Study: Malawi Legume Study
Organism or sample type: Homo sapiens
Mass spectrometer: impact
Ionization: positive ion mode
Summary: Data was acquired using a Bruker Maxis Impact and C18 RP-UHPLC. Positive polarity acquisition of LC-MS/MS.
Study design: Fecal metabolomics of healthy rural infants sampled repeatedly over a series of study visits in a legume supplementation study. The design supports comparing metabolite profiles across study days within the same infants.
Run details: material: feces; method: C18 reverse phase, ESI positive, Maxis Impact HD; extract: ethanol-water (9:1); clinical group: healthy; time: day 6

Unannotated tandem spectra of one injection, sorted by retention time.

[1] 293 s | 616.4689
{"mz_array": [136.0803, 210.9199, 211.9959, 212.9156, 229.9200, 243.9433, 244.9235, 245.9113, 245.9344, 246.9204, 250.9105, 265.0421, 269.9336, 274.9340, 285.9526, 287.9451, 289.9461, 290.0226, 331.9507, 334.9358, 351.9651, 373.9730, 393.9716, 477.9930, 540.0086, 558.0095, 599.4345, 616.4628],
 "intensity_array": [19, 26, 19, 33, 18, 43, 25, 22, 31, 35, 17, 18, 27, 21, 28, 23, 24, 18, 30, 17, 29, 29, 52, 23, 33, 39, 61, 100]}

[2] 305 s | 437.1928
{"mz_array": [136.9203, 139.0064, 146.0572, 156.0755, 173.1315, 179.9961, 183.9938, 201.0436, 222.1952, 268.9610, 285.1010, 293.0224, 305.8983, 313.0432, 317.1926, 328.1199, 331.1918, 332.7986, 351.9142, 365.0079, 375.0617, 375.1309, 386.4040, 397.0424, 401.8509, 417.2441, 435.0429, 437.1915],
 "intensity_array": [4, 3, 3, 4, 3, 2, 3, 3, 3, 3, 4, 3, 3, 3, 3, 3, 3, 3, 3, 3, 4, 4, 3, 3, 3, 3, 4, 100]}

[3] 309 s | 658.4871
{"mz_array": [117.0912, 135.1030, 137.1059, 160.9985, 175.0964, 175.1349, 233.1776, 251.1874, 252.1227, 257.1281, 273.1729, 299.1426, 301.1466, 349.2543, 358.1335, 358.9901, 389.0025, 407.2122, 463.4679, 514.7113, 516.5504, 549.6479, 588.5250, 607.7448, 608.5374, 617.7192, 637.6281, 658.4868],
 "intensity_array": [100, 9, 8, 7, 8, 79, 39, 8, 16, 8, 7, 24, 7, 20, 7, 8, 8, 11, 8, 8, 11, 8, 12, 8, 10, 7, 8, 11]}

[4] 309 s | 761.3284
{"mz_array": [99.9892, 195.0993, 226.1078, 228.1251, 239.1169, 241.1355, 242.1349, 253.1384, 271.1466, 281.1269, 295.0009, 297.1202, 299.0808, 299.1385, 300.1473, 301.1575, 324.1478, 341.1526, 429.1696, 438.9753, 457.1591, 475.1700, 476.1808, 477.1783, 493.8147, 583.2592, 585.2674, 733.5422],
 "intensity_array": [3, 3, 7, 4, 4, 17, 4, 5, 4, 3, 3, 3, 5, 80, 12, 4, 3, 4, 3, 3, 5, 100, 22, 6, 3, 3, 6, 3]}

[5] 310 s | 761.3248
{"mz_array": [95.9029, 184.0675, 224.1068, 225.0987, 229.2431, 239.1212, 241.1305, 242.1406, 256.1190, 287.1398, 299.1402, 300.1202, 300.1473, 301.1558, 336.1189, 429.1286, 440.8881, 448.1868, 455.7707, 475.1716, 476.0927, 476.1758, 477.1654, 478.8495, 583.2766, 584.2826, 701.1071, 761.3201],
 "intensity_array": [4, 11, 7, 3, 3, 4, 15, 5, 3, 7, 100, 5, 10, 7, 4, 3, 4, 5, 5, 94, 4, 31, 7, 4, 5, 4, 6, 9]}

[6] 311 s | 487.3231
{"mz_array": [84.9619, 105.0327, 140.0657, 144.0062, 162.9155, 163.1166, 173.0158, 204.8813, 265.1865, 281.2024, 296.0908, 299.1149, 322.1400, 387.8413, 393.2423, 408.2140, 412.1965, 425.1454, 428.0401, 438.8972, 445.5271, 450.2794, 457.1552, 471.7681, 474.0885, 485.1574, 485.2744, 487.3215],
 "intensity_array": [8, 9, 8, 12, 9, 7, 7, 10, 8, 9, 6, 6, 7, 8, 6, 7, 10, 7, 7, 6, 6, 11, 9, 8, 10, 10, 12, 100]}

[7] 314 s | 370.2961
{"mz_array": [85.0302, 96.0880, 116.0806, 136.1222, 144.1023, 144.9782, 145.0990, 149.1378, 188.9616, 244.9105, 246.0913, 282.9429, 290.1433, 293.1775, 300.1460, 311.2196, 312.2251, 329.0108, 329.0822, 338.9738, 348.0116, 351.1327, 356.2095, 357.2167, 358.1457, 361.0484, 368.2797, 370.2933],
 "intensity_array": [37, 6, 7, 6, 8, 6, 6, 6, 6, 7, 6, 7, 6, 6, 6, 10, 6, 7, 6, 8, 6, 8, 16, 8, 7, 6, 35, 100]}

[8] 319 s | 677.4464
{"mz_array": [140.9904, 151.1148, 162.1086, 172.9885, 197.0177, 226.1469, 250.9401, 267.0155, 284.0114, 319.0085, 326.9100, 353.0736, 364.9636, 365.1010, 365.1340, 385.1197, 420.7667, 433.2302, 457.2969, 473.0074, 531.2309, 542.4211, 560.9988, 586.9896, 590.9655, 610.1090, 657.2925, 677.4529],
 "intensity_array": [11, 10, 9, 8, 8, 7, 13, 7, 10, 12, 14, 7, 7, 7, 8, 9, 10, 8, 7, 7, 7, 10, 8, 7, 11, 8, 12, 100]}

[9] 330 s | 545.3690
{"mz_array": [80.9483, 150.9712, 208.9526, 242.1293, 248.9917, 255.1575, 260.0833, 267.9395, 313.1282, 332.9417, 357.1435, 359.1184, 369.1066, 373.1919, 391.1951, 403.6982, 411.0788, 422.8913, 424.9381, 432.1769, 441.1980, 476.9703, 483.1098, 491.8523, 495.0456, 526.5208, 543.3539, 545.3649],
 "intensity_array": [13, 8, 8, 7, 8, 10, 6, 7, 7, 8, 9, 6, 6, 11, 6, 9, 6, 7, 6, 7, 7, 6, 7, 7, 7, 7, 7, 100]}

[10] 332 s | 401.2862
{"mz_array": [85.0302, 133.0629, 133.9655, 140.0685, 141.0129, 173.0530, 175.2130, 207.1234, 212.9084, 222.0033, 241.1962, 283.0399, 299.1363, 302.8457, 313.2086, 336.1913, 337.1636, 354.1264, 356.0351, 360.1807, 368.2427, 368.3041, 372.4245, 383.3163, 385.3270, 386.1898, 399.3061, 401.2867],
 "intensity_array": [5, 13, 5, 5, 5, 14, 7, 5, 6, 5, 5, 4, 4, 7, 7, 7, 7, 5, 6, 5, 5, 6, 5, 9, 4, 4, 14, 100]}

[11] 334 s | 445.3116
{"mz_array": [139.0802, 145.0662, 149.0121, 168.0226, 169.0426, 176.9365, 190.0184, 201.0490, 232.2099, 290.8860, 292.0343, 294.1510, 307.1916, 313.1714, 316.0310, 347.1803, 369.0151, 383.1256, 399.0173, 402.9517, 406.1718, 420.8341, 428.3374, 432.0329, 443.1700, 443.3212, 445.3167],
 "intensity_array": [5, 5, 6, 5, 6, 4, 4, 4, 3, 8, 5, 7, 11, 7, 6, 7, 6, 3, 6, 3, 5, 4, 4, 4, 4, 7, 100]}

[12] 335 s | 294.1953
{"mz_array": [75.0117, 81.0445, 99.1192, 105.0693, 109.0979, 112.0294, 113.1356, 118.9979, 121.0338, 128.0546, 131.0005, 149.0125, 166.1746, 167.0212, 173.1282, 183.1732, 203.1126, 205.1057, 212.1162, 216.8678, 223.0484, 239.1284, 257.2095, 259.1704, 275.1524, 279.1482, 288.7080, 294.1960],
 "intensity_array": [3, 2, 2, 6, 4, 56, 3, 3, 20, 3, 10, 12, 3, 11, 3, 8, 94, 3, 9, 3, 22, 3, 6, 3, 20, 4, 5, 100]}

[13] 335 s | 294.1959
{"mz_array": [85.1036, 91.0551, 95.0849, 107.0837, 109.0657, 112.0291, 113.0613, 114.0267, 121.0317, 131.0002, 132.0028, 135.1199, 149.0121, 167.0212, 168.0241, 172.0286, 203.1129, 204.1099, 212.1100, 223.0473, 224.0486, 239.0393, 257.1249, 257.2073, 275.1571, 276.1694, 277.2160, 294.1970],
 "intensity_array": [5, 4, 15, 7, 4, 54, 4, 5, 6, 13, 4, 5, 12, 13, 5, 6, 98, 8, 6, 13, 12, 4, 7, 8, 31, 6, 6, 100]}

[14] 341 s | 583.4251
{"mz_array": [145.0649, 155.0082, 156.9586, 162.9993, 247.0371, 247.1723, 284.1133, 293.0727, 293.1744, 303.2222, 311.1900, 312.1863, 313.2726, 329.1996, 330.2033, 345.1874, 347.2157, 348.2225, 386.2224, 402.2087, 484.1674, 522.1176, 550.2218, 552.0350, 562.5395, 568.2125, 568.3411, 583.4278],
 "intensity_array": [6, 5, 6, 6, 8, 7, 5, 5, 7, 5, 63, 9, 7, 100, 16, 5, 51, 6, 6, 5, 5, 5, 5, 7, 5, 6, 6, 89]}

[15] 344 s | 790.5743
{"mz_array": [117.0907, 168.0404, 184.0435, 184.0699, 285.9955, 289.9728, 318.0963, 319.9810, 365.0983, 387.1017, 430.0163, 435.0919, 513.0463, 525.8423, 542.7115, 573.2377, 575.1281, 582.0109, 597.8076, 601.8907, 688.4979, 696.1620, 699.4274, 708.4391, 721.0154, 727.4720, 773.2361, 773.5728],
 "intensity_array": [41, 36, 31, 100, 47, 36, 40, 31, 50, 51, 31, 46, 50, 33, 31, 34, 30, 31, 31, 34, 39, 30, 33, 31, 30, 31, 43, 37]}

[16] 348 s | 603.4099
{"mz_array": [98.9860, 125.0020, 152.1481, 171.0262, 181.0135, 187.0642, 244.9415, 253.1647, 255.0005, 261.8776, 271.1510, 276.9364, 280.9884, 304.0698, 305.9312, 323.1681, 341.3065, 342.3205, 353.2328, 416.1180, 439.2305, 476.1979, 561.3538, 561.4986, 565.3046, 568.1154, 583.3329, 603.4100],
 "intensity_array": [7, 6, 9, 9, 7, 7, 7, 7, 6, 6, 6, 8, 8, 7, 7, 13, 100, 10, 10, 8, 7, 8, 7, 10, 9, 7, 17, 97]}

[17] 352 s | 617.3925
{"mz_array": [182.9702, 204.9801, 212.9161, 241.9426, 243.9387, 245.9342, 246.9189, 247.9376, 269.9310, 274.9474, 277.0906, 288.9319, 289.9446, 309.9568, 311.9472, 329.9583, 331.9559, 351.9572, 391.9722, 393.9667, 413.9771, 455.9949, 475.9965, 477.9979, 525.3344, 540.0071, 558.0190, 617.3916],
 "intensity_array": [16, 13, 13, 13, 19, 35, 16, 20, 14, 14, 33, 19, 19, 13, 35, 17, 32, 30, 20, 29, 36, 16, 31, 24, 13, 87, 31, 100]}

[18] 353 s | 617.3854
{"mz_array": [164.9687, 210.9268, 243.9406, 245.9374, 246.9161, 247.9342, 265.9417, 269.9371, 274.9392, 287.9515, 288.9290, 289.9425, 290.9312, 309.9552, 329.9576, 331.9521, 349.9683, 351.9613, 352.9439, 393.9723, 413.9722, 415.9688, 455.9773, 475.9921, 477.9891, 540.0052, 558.0137, 617.3895],
 "intensity_array": [16, 17, 40, 53, 39, 62, 16, 52, 23, 18, 20, 44, 30, 22, 24, 71, 35, 23, 23, 62, 36, 28, 25, 25, 52, 100, 51, 96]}

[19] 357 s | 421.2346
{"mz_array": [85.0312, 87.0460, 99.9872, 120.9675, 146.9846, 152.0410, 155.0063, 203.0495, 217.0826, 221.0563, 261.1422, 268.8473, 295.1871, 321.1497, 322.1489, 332.2223, 337.2018, 355.2225, 356.2140, 359.1610, 371.0803, 372.9950, 394.3028, 402.1780, 403.0131, 418.2889, 419.1957, 421.2303],
 "intensity_array": [3, 4, 3, 5, 10, 4, 4, 5, 3, 5, 3, 4, 3, 21, 4, 3, 4, 3, 3, 5, 5, 4, 3, 3, 5, 4, 5, 100]}

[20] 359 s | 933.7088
{"mz_array": [243.0900, 261.0991, 319.1944, 320.1967, 337.2051, 338.2081, 343.2235, 355.2164, 356.2191, 373.2252, 374.2310, 635.4564, 636.4579, 637.4637],
 "intensity_array": [5, 7, 7, 2, 45, 9, 8, 93, 22, 7, 2, 100, 42, 9]}

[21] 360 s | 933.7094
{"mz_array": [225.0712, 309.2233, 327.2719, 337.1021, 337.2076, 338.2086, 343.2256, 355.0808, 355.2155, 356.2185, 357.2104, 359.2119, 359.8037, 373.2201, 377.1993, 426.7034, 498.7831, 635.3673, 635.3987, 635.4563, 636.4597, 637.3755, 637.4619, 638.4709, 639.2766, 651.3583, 841.9451, 931.7117],
 "intensity_array": [3, 3, 3, 4, 41, 12, 7, 3, 86, 13, 3, 4, 3, 10, 3, 3, 4, 4, 6, 100, 33, 3, 10, 6, 3, 3, 3, 3]}

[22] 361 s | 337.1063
{"mz_array": [86.1029, 121.1025, 151.0772, 184.0865, 198.1048, 214.0954, 214.9801, 217.0068, 243.0859, 255.1183, 262.0971, 275.0065, 276.0842, 277.1411, 295.2061, 306.7409, 317.2522, 331.1407, 335.1796, 337.1048],
 "intensity_array": [2, 1, 2, 2, 2, 2, 2, 2, 3, 1, 1, 1, 1, 1, 1, 3, 2, 2, 2, 100]}

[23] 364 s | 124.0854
{"mz_array": [83.0869, 96.0816, 113.9655, 124.0873],
 "intensity_array": [5, 6, 12, 100]}

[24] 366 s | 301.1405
{"mz_array": [86.0983, 97.0965, 109.0977, 112.1207, 113.0661, 125.1339, 130.8870, 160.9962, 178.9945, 185.0382, 190.9629, 207.1695, 209.0805, 225.1754, 242.2857, 245.0786, 248.2078, 257.1911, 258.0359, 267.9180, 269.0774, 289.1809, 297.7084, 301.1412],
 "intensity_array": [10, 8, 7, 7, 6, 6, 6, 8, 8, 6, 10, 5, 9, 5, 14, 6, 6, 6, 7, 7, 6, 8, 5, 100]}

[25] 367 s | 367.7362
{"mz_array": [122.9548, 131.0013, 139.0312, 184.0743, 198.9757, 209.0996, 213.9985, 257.1453, 268.1507, 268.2563, 275.1535, 276.1547, 276.8716, 277.1526, 277.2152, 286.1412, 289.3536, 293.1625, 295.1660, 296.0518, 297.1595, 298.1649, 303.1496, 320.1750, 325.1335, 331.2159, 349.2372, 357.2202],
 "intensity_array": [13, 23, 12, 49, 16, 12, 18, 31, 13, 16, 100, 24, 22, 89, 17, 28, 13, 62, 12, 25, 22, 26, 44, 13, 14, 37, 13, 15]}

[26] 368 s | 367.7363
{"mz_array": [104.1057, 112.9902, 118.9229, 135.9261, 154.9469, 162.9503, 168.0412, 180.9569, 184.0734, 198.9675, 216.9810, 256.1282, 257.1415, 265.1384, 268.1487, 275.1519, 276.7652, 277.0255, 277.1523, 285.1444, 286.1566, 293.1648, 298.1703, 301.1314, 303.1391, 313.2155, 321.1597, 331.2118],
 "intensity_array": [36, 15, 18, 15, 16, 18, 25, 26, 91, 22, 43, 24, 36, 15, 27, 69, 17, 16, 100, 17, 69, 68, 19, 21, 20, 15, 20, 22]}

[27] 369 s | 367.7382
{"mz_array": [85.0299, 104.1072, 130.0253, 131.0020, 154.9477, 158.0392, 162.0100, 168.0441, 184.0743, 198.9707, 239.2408, 240.0939, 246.9898, 267.7789, 268.1613, 275.1527, 276.9440, 277.0088, 277.1550, 278.1613, 286.1618, 293.1556, 297.1599, 301.1414, 306.1714, 316.1820, 323.9493, 325.1385],
 "intensity_array": [17, 12, 13, 20, 12, 12, 12, 12, 65, 24, 13, 11, 14, 18, 21, 26, 13, 15, 100, 26, 28, 22, 12, 12, 18, 18, 15, 12]}

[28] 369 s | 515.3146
{"mz_array": [86.0982, 104.1077, 105.1142, 136.9288, 146.9814, 184.0712, 192.9553, 198.9659, 216.9805, 221.0226, 228.9762, 313.2368, 313.2751, 314.2831, 331.2296, 364.0213, 415.2191, 459.0978, 459.2498, 460.2097, 460.2516, 461.2533, 478.3290, 479.3385, 485.7735, 486.2840, 513.8105, 515.3144],
 "intensity_array": [8, 71, 2, 2, 11, 4, 2, 8, 3, 2, 2, 2, 23, 3, 2, 3, 3, 4, 100, 4, 15, 2, 4, 3, 4, 3, 3, 67]}

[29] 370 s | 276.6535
{"mz_array": [83.0483, 85.1005, 98.9767, 104.1075, 112.9913, 118.9219, 123.1170, 133.1002, 144.0844, 145.8229, 149.0236, 154.9428, 163.0158, 163.9503, 169.1066, 172.9563, 178.0743, 184.0676, 216.9819, 238.0005, 256.0077, 257.1410, 267.3172, 268.3117, 269.1593, 270.0005],
 "intensity_array": [48, 30, 48, 37, 37, 100, 33, 44, 37, 41, 87, 44, 52, 30, 48, 52, 41, 67, 78, 35, 37, 35, 65, 48, 31, 52]}

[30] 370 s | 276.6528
{"mz_array": [76.9734, 79.0567, 95.0158, 104.1076, 109.1010, 112.9927, 113.9912, 135.1140, 149.0167, 166.0601, 167.0447, 170.9123, 172.9566, 173.8155, 180.9574, 184.0796, 216.9800, 228.9157, 228.9786, 233.1022, 240.0924, 247.0435, 250.8927, 258.1458, 274.0026, 274.9988, 275.1469],
 "intensity_array": [43, 61, 39, 52, 37, 80, 45, 100, 43, 70, 54, 29, 64, 32, 30, 82, 39, 29, 32, 46, 54, 29, 68, 39, 46, 32, 34]}
